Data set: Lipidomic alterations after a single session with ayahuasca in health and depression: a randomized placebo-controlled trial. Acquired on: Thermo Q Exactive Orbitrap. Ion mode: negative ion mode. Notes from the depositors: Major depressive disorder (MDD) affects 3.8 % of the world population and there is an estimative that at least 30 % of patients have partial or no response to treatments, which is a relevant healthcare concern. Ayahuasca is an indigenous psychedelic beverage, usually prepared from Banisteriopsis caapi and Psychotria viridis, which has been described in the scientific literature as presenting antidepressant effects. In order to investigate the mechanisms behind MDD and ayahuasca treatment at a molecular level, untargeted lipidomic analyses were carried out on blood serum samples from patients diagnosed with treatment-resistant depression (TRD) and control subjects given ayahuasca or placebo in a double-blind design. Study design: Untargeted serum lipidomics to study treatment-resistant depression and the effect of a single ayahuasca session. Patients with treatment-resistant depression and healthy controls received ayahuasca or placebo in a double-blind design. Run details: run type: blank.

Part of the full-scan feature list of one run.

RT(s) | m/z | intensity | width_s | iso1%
209 | 221.9993 | 1.3e5 | 29 | -
209 | 220.0106 | 8.2e4 | 16 | -
209 | 136.8631 | 7.5e4 | 15 | -
209 | 274.8797 | 7.2e4 | 40 | -
209 | 235.9209 | 6.8e4 | 13 | -
209 | 336.9519 | 2.3e5 | 25 | -
209 | 256.9194 | 1.5e5 | 126 | -
209 | 188.0106 | 1.4e5 | 12 | -
209 | 290.9060 | 1.0e5 | 72 | -
210 | 344.9989 | 2.0e5 | 22 | -
210 | 378.9851 | 1.6e5 | 20 | -
210 | 194.9280 | 1.0e5 | 35 | -
210 | 276.9314 | 1.0e5 | 30 | -
210 | 217.0214 | 9.6e4 | 9 | -
210 | 343.1761 | 9.4e4 | 4 | -
210 | 401.9993 | 8.5e4 | 10 | -
210 | 345.1554 | 6.6e4 | 6 | -
210 | 165.0557 | 5.9e4 | 12 | -
211 | 510.9179 | 7.4e4 | 21 | -
211 | 329.1606 | 5.9e4 | 8 | -
212 | 315.9155 | 9.4e4 | 28 | -
212 | 358.9516 | 7.2e4 | 12 | -
212 | 510.8466 | 6.2e4 | 4 | -
212 | 229.1078 | 5.9e4 | 15 | -
212 | 268.9015 | 2.7e5 | 140 | -
212 | 194.9557 | 2.4e5 | 43 | -
212 | 217.0870 | 1.8e5 | 21 | -
213 | 547.8628 | 1.1e5 | 69 | -
213 | 293.9454 | 7.9e4 | 10 | -
213 | 171.0664 | 6.9e4 | 15 | -
213 | 259.1189 | 6.9e4 | 16 | -
213 | 254.9067 | 6.8e4 | 8 | -
214 | 141.0225 | 2.2e5 | 25 | -
214 | 452.2939 | 9.1e4 | 21 | -
214 | 116.0798 | 6.7e4 | 21 | -
214 | 212.9284 | 6.2e4 | 5 | -
215 | 220.0108 | 6.4e4 | 7 | -
215 | 169.1234 | 6.2e4 | 11 | -
215 | 366.8859 | 3.0e5 | 133 | 21
215 | 334.8967 | 2.9e5 | 151 | -
215 | 442.8666 | 1.5e5 | 76 | -
215 | 190.8946 | 1.5e5 | 169 | -
215 | 319.9963 | 6.3e4 | 21 | -
215 | 570.8137 | 6.1e4 | 5 | -
216 | 477.9861 | 6.6e4 | 8 | -
217 | 131.0614 | 7.5e4 | 21 | -
217 | 113.0245 | 6.4e4 | 16 | -
217 | 225.1495 | 5.9e4 | 12 | -
218 | 286.9509 | 7.4e4 | 49 | -
218 | 301.0776 | 7.3e4 | 20 | -
218 | 201.0356 | 1.2e5 | 7 | -
218 | 155.1078 | 9.3e4 | 207 | -
218 | 494.8280 | 6.3e4 | 12 | -
218 | 280.2363 | 5.9e4 | 9 | -
218 | 359.2078 | 5.9e4 | 7 | -
219 | 468.8366 | 9.0e4 | 41 | -
219 | 371.1705 | 6.8e4 | 8 | -
219 | 452.8733 | 5.9e4 | 13 | -
220 | 217.0172 | 1.5e5 | 10 | -
220 | 431.2287 | 6.5e4 | 19 | -
220 | 363.2025 | 6.5e4 | 6 | -
221 | 373.8975 | 3.2e5 | 95 | -
221 | 467.3123 | 2.4e5 | 9 | -
221 | 211.9314 | 9.8e4 | 77 | -
221 | 201.0159 | 9.6e4 | 23 | -
221 | 175.0975 | 8.5e4 | 38 | -
221 | 331.1763 | 6.0e4 | 8 | -
221 | 140.9736 | 1.0e5 | 18 | -
221 | 279.9181 | 7.6e4 | 4 | -
221 | 303.1815 | 6.7e4 | 9 | -
221 | 387.2025 | 6.3e4 | 11 | -
221 | 294.9426 | 6.1e4 | 10 | -
222 | 523.0203 | 6.7e4 | 8 | -
222 | 123.0564 | 6.5e4 | 13 | -
222 | 240.9454 | 6.0e4 | 8 | -
223 | 474.8540 | 1.2e5 | 32 | -
223 | 341.1964 | 6.1e4 | 14 | -
223 | 209.0044 | 5.9e4 | 4 | -
223 | 353.9295 | 7.2e4 | 34 | -
223 | 334.9931 | 6.8e4 | 6 | -
223 | 127.8973 | 6.0e4 | 10 | -
224 | 236.9531 | 1.3e5 | 58 | -
224 | 271.9255 | 6.1e4 | 21 | -
224 | 817.5797 | 6.0e4 | 4 | -
225 | 141.0124 | 1.6e5 | 7 | -
225 | 270.8986 | 1.3e5 | 100 | -
225 | 216.9888 | 1.2e5 | 4 | -
225 | 127.9965 | 7.4e4 | 18 | -
225 | 301.1658 | 7.0e4 | 21 | -
225 | 258.9163 | 7.0e4 | 14 | -
226 | 214.1895 | 6.0e4 | 7 | -
226 | 157.9941 | 5.9e4 | 12 | -
226 | 274.9622 | 8.8e4 | 53 | -
226 | 211.0978 | 6.4e4 | 7 | -
226 | 114.9363 | 6.2e4 | 10 | -
227 | 141.0113 | 2.4e5 | 21 | -
227 | 329.1605 | 7.8e4 | 16 | -
227 | 471.8824 | 6.1e4 | 15 | -
228 | 469.8854 | 2.6e5 | 120 | -
228 | 209.9342 | 2.1e5 | 164 | -
